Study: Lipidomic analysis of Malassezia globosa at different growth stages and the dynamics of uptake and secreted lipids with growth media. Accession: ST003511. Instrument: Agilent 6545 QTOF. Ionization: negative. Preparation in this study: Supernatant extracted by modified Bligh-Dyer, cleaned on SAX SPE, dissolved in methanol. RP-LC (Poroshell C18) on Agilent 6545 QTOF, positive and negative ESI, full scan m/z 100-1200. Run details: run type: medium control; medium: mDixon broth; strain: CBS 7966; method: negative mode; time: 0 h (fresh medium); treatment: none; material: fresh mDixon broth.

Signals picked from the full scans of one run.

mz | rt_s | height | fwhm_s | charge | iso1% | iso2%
107.025 | 736 | 1.1e3 | 3 | - | - | -
221.009 | 738 | 1.1e3 | 3 | - | - | -
246.027 | 739 | 1.7e3 | 3 | - | - | -
231.013 | 740 | 1.2e3 | 19 | - | - | -
148.008 | 740 | 1.1e3 | 4 | - | - | -
116.026 | 740 | 1.3e3 | 3 | - | - | -
221.023 | 740 | 1.1e3 | 2 | - | - | -
624.513 | 740 | 1.0e3 | 3 | - | - | -
623.509 | 741 | 1.4e3 | 5 | - | - | -
841.195 | 741 | 1.1e3 | 6 | 1 | 78 | 77
246.065 | 742 | 1.1e3 | 5 | - | - | -
517.323 | 743 | 1.2e3 | 11 | - | - | -
1086.130 | 743 | 1.3e3 | 6 | 1 | 96 | -
459.315 | 744 | 1.1e3 | 4 | - | - | -
186.007 | 745 | 2.4e3 | 9 | - | - | -
1085.130 | 745 | 1.1e3 | 7 | - | - | -
335.013 | 745 | 1.0e3 | 10 | - | - | -
128.998 | 746 | 1.2e3 | 3 | - | - | -
220.028 | 746 | 1.3e3 | 8 | - | - | -
173.011 | 748 | 1.2e3 | 7 | - | - | -
207.010 | 749 | 1.2e3 | 3 | - | - | -
234.027 | 750 | 1.3e3 | 7 | - | - | -
247.025 | 750 | 1.4e3 | 20 | - | - | -
159.020 | 750 | 1.1e3 | 3 | - | - | -
123.902 | 750 | 1.7e3 | 2 | - | - | -
132.013 | 752 | 2.3e3 | 2 | - | - | -
284.268 | 753 | 1.6e3 | 4 | - | - | -
105.017 | 753 | 1.5e3 | 3 | - | - | -
219.049 | 754 | 1.1e3 | 3 | - | - | -
156.014 | 755 | 1.6e3 | 3 | - | - | -
206.014 | 757 | 1.3e3 | 7 | - | - | -
119.025 | 758 | 1.3e3 | 5 | - | - | -
149.005 | 759 | 1.5e3 | 2 | - | - | -
160.008 | 760 | 1.1e3 | 11 | - | - | -
233.029 | 762 | 1.2e3 | 5 | - | - | -
174.024 | 763 | 1.6e3 | 4 | - | - | -
116.025 | 764 | 1.3e3 | 4 | - | - | -
231.014 | 764 | 1.2e3 | 11 | - | - | -
168.836 | 764 | 1.3e3 | 3 | - | - | -
982.990 | 765 | 3.2e3 | 108 | - | - | -
176.020 | 767 | 1.3e3 | 3 | - | - | -
128.002 | 768 | 1.1e3 | 4 | - | - | -
339.202 | 769 | 2.0e3 | 4 | - | - | -
103.001 | 769 | 2.6e3 | 2 | - | - | -
417.324 | 769 | 1.8e3 | 5 | - | - | -
219.049 | 769 | 1.2e3 | 4 | - | - | -
246.026 | 771 | 1.4e3 | 11 | - | - | -
129.000 | 771 | 1.4e3 | 3 | - | - | -
191.016 | 771 | 1.6e3 | 5 | - | - | -
557.460 | 773 | 1.4e3 | 5 | - | - | -
293.180 | 774 | 1.3e3 | 5 | - | - | -
116.929 | 774 | 1.1e3 | 9 | - | - | -
146.012 | 775 | 2.0e3 | 3 | - | - | -
112.007 | 776 | 1.7e3 | 3 | - | - | -
193.011 | 776 | 1.1e3 | 11 | - | - | -
161.005 | 777 | 1.3e3 | 3 | - | - | -
173.010 | 777 | 1.1e3 | 3 | - | - | -
221.024 | 778 | 1.1e3 | 4 | - | - | -
235.023 | 781 | 1.4e3 | 10 | - | - | -
125.900 | 781 | 1.4e3 | 1 | - | - | -
513.329 | 782 | 1.3e3 | 5 | - | - | -
339.328 | 783 | 1.1e3 | 3 | - | - | -
113.003 | 783 | 1.8e3 | 6 | - | - | -
219.049 | 784 | 1.3e3 | 3 | - | - | -
177.016 | 786 | 1.2e3 | 5 | - | - | -
247.026 | 786 | 1.4e3 | 3 | - | - | -
104.997 | 787 | 2.7e3 | 3 | - | - | -
217.035 | 787 | 1.2e3 | 3 | - | - | -
230.014 | 787 | 1.2e3 | 4 | - | - | -
191.015 | 787 | 1.9e3 | 4 | - | - | -
460.315 | 788 | 1.3e3 | 4 | - | - | -
132.013 | 789 | 2.0e3 | 11 | - | - | -
128.002 | 789 | 1.3e3 | 5 | - | - | -
805.105 | 790 | 3.3e3 | 5 | - | - | -
1026.164 | 790 | 3.0e3 | 5 | 1 | 102 | 63
875.147 | 790 | 1.9e3 | 5 | - | - | -
893.156 | 790 | 1.2e3 | 3 | - | - | -
1025.164 | 791 | 2.4e3 | 5 | - | - | -
192.015 | 791 | 1.1e3 | 3 | - | - | -
806.106 | 791 | 1.5e3 | 5 | - | - | -
877.145 | 791 | 1.5e3 | 5 | 1 | 67 | -
876.148 | 791 | 1.5e3 | 5 | - | - | -
134.865 | 792 | 1.7e3 | 8 | - | - | -
246.065 | 792 | 1.1e3 | 4 | - | - | -
128.999 | 793 | 1.1e3 | 5 | - | - | -
1032.243 | 793 | 1.1e3 | 5 | - | - | -
1033.241 | 794 | 2.4e3 | 3 | 1 | 89 | -
1004.230 | 794 | 2.3e3 | 6 | - | - | -
980.231 | 794 | 1.2e3 | 4 | 1 | 49 | -
1050.237 | 795 | 1.3e3 | 3 | 1 | 69 | 46
935.240 | 795 | 1.2e3 | 5 | 1 | 84 | 72
105.017 | 795 | 2.1e3 | 3 | - | - | -
473.402 | 795 | 2.0e3 | 7 | - | - | -
1009.227 | 795 | 1.5e3 | 4 | - | - | -
220.028 | 795 | 1.1e3 | 2 | - | - | -
160.009 | 795 | 1.1e3 | 9 | - | - | -
176.020 | 797 | 1.4e3 | 3 | - | - | -
246.065 | 797 | 1.1e3 | 3 | - | - | -
960.239 | 798 | 1.4e3 | 4 | - | - | -
189.022 | 798 | 1.1e3 | 1 | - | - | -
123.902 | 798 | 1.5e3 | 5 | - | - | -
1027.162 | 799 | 1.8e3 | 4 | - | - | -
959.240 | 799 | 1.2e3 | 8 | - | - | -
961.238 | 799 | 1.1e3 | 5 | - | - | -
807.105 | 801 | 1.6e3 | 7 | - | - | -
313.079 | 801 | 1.1e3 | 5 | - | - | -
1094.246 | 802 | 1.3e3 | 4 | 1 | 73 | -
165.041 | 803 | 1.9e3 | 3 | - | - | -
473.310 | 805 | 1.1e3 | 11 | - | - | -
219.012 | 810 | 1.1e3 | 7 | - | - | -
156.014 | 810 | 1.4e3 | 8 | - | - | -
417.321 | 810 | 1.4e3 | 4 | - | - | -
245.028 | 811 | 1.1e3 | 10 | - | - | -
128.999 | 811 | 1.1e3 | 8 | - | - | -
206.014 | 813 | 1.6e3 | 3 | - | - | -
235.023 | 813 | 1.1e3 | 10 | - | - | -
247.026 | 814 | 1.5e3 | 4 | - | - | -
182.989 | 816 | 1.2e3 | 9 | - | - | -
109.041 | 816 | 1.0e3 | 7 | - | - | -
234.026 | 820 | 1.6e3 | 8 | - | - | -
255.234 | 821 | 1.2e3 | 9 | - | - | -
235.024 | 821 | 1.3e3 | 5 | - | - | -
176.004 | 822 | 1.2e3 | 3 | - | - | -
116.928 | 822 | 1.3e3 | 2 | - | - | -
1025.164 | 822 | 1.1e3 | 5 | 1 | 97 | 88
156.014 | 823 | 1.4e3 | 4 | - | - | -
190.019 | 825 | 1.9e3 | 6 | - | - | -
177.001 | 825 | 1.3e3 | 3 | - | - | -
148.008 | 826 | 1.6e3 | 5 | - | - | -
262.039 | 826 | 1.1e3 | 2 | - | - | -
582.513 | 827 | 1.5e3 | 5 | - | - | -
915.214 | 828 | 1.1e3 | 5 | 1 | 81 | 66
128.998 | 830 | 1.3e3 | 9 | - | - | -
104.021 | 831 | 1.1e3 | 3 | - | - | -
746.614 | 831 | 1.1e3 | 20 | - | - | -
104.001 | 832 | 1.3e3 | 12 | - | - | -
1095.857 | 832 | 1.8e3 | 5 | 1 | 50 | 29
221.025 | 834 | 1.3e3 | 2 | - | - | -
1007.900 | 835 | 1.5e3 | 5 | 1 | 70 | 36
139.007 | 836 | 1.4e3 | 3 | - | - | -
218.014 | 836 | 1.2e3 | 2 | - | - | -
105.017 | 836 | 1.8e3 | 3 | - | - | -
1027.162 | 837 | 1.4e3 | 7 | - | - | -
113.003 | 838 | 2.0e3 | 17 | - | - | -
1028.161 | 838 | 1.1e3 | 7 | - | - | -
235.023 | 839 | 1.5e3 | 5 | - | - | -
207.010 | 839 | 1.1e3 | 3 | - | - | -
161.004 | 841 | 1.3e3 | 14 | - | - | -
1025.164 | 841 | 1.3e3 | 8 | 1 | 94 | -
337.207 | 844 | 1.1e3 | 7 | - | - | -
128.001 | 844 | 1.3e3 | 2 | - | - | -
156.014 | 846 | 1.3e3 | 6 | - | - | -
162.007 | 847 | 1.3e3 | 4 | - | - | -
168.836 | 847 | 1.1e3 | 7 | - | - | -
173.010 | 847 | 1.4e3 | 23 | - | - | -
220.028 | 847 | 1.3e3 | 5 | - | - | -
218.929 | 848 | 1.7e3 | 8 | - | - | -
815.180 | 848 | 1.3e3 | 3 | 1 | 65 | 74
248.025 | 849 | 2.2e3 | 5 | - | - | -
745.139 | 849 | 2.8e3 | 4 | 1 | 76 | -
608.463 | 849 | 1.4e3 | 7 | - | - | -
103.002 | 850 | 2.0e3 | 27 | - | - | -
142.925 | 850 | 1.1e3 | 2 | - | - | -
607.460 | 850 | 3.3e3 | 7 | - | - | -
182.989 | 851 | 1.7e3 | 2 | - | - | -
246.027 | 851 | 2.0e3 | 4 | - | - | -
186.956 | 853 | 1.1e3 | 4 | - | - | -
935.113 | 854 | 1.1e3 | 4 | - | - | -
1026.164 | 855 | 3.3e3 | 5 | 1 | 98 | 63
129.021 | 857 | 2.1e3 | 4 | - | - | -
247.024 | 857 | 1.6e3 | 12 | - | - | -
177.016 | 857 | 1.2e3 | 5 | - | - | -
875.148 | 858 | 1.1e3 | 4 | 1 | 83 | 94
246.065 | 859 | 1.2e3 | 4 | - | - | -
148.008 | 859 | 1.4e3 | 3 | - | - | -
156.014 | 860 | 1.6e3 | 7 | - | - | -
339.202 | 861 | 2.2e3 | 2 | - | - | -
658.551 | 861 | 1.5e3 | 4 | - | - | -
231.012 | 862 | 1.2e3 | 4 | - | - | -
230.014 | 862 | 1.1e3 | 6 | - | - | -
657.548 | 863 | 2.2e3 | 6 | - | - | -
128.999 | 863 | 1.2e3 | 11 | - | - | -
206.015 | 864 | 1.4e3 | 2 | - | - | -
132.923 | 864 | 2.1e3 | 7 | - | - | -
581.528 | 867 | 1.1e3 | 3 | - | - | -
104.997 | 867 | 2.2e3 | 5 | - | - | -
156.014 | 868 | 1.3e3 | 6 | - | - | -
451.293 | 869 | 1.5e3 | 8 | - | - | -
417.323 | 869 | 1.8e3 | 7 | - | - | -
1031.190 | 870 | 1.2e3 | 5 | - | - | -
967.196 | 871 | 1.1e3 | 6 | 1 | 59 | 35
875.147 | 871 | 2.9e3 | 4 | 1 | 73 | 75
1030.190 | 871 | 1.3e3 | 5 | - | - | -
1028.191 | 871 | 1.2e3 | 5 | - | - | -
1110.258 | 872 | 1.1e3 | 5 | 1 | 72 | 46
1053.252 | 872 | 1.4e3 | 4 | 1 | 73 | 67
1010.261 | 872 | 1.2e3 | 4 | 1 | 101 | 73
1107.260 | 873 | 1.8e3 | 5 | 1 | 98 | 92
223.028 | 873 | 1.4e3 | 3 | - | - | -
415.323 | 873 | 1.0e3 | 26 | - | - | -
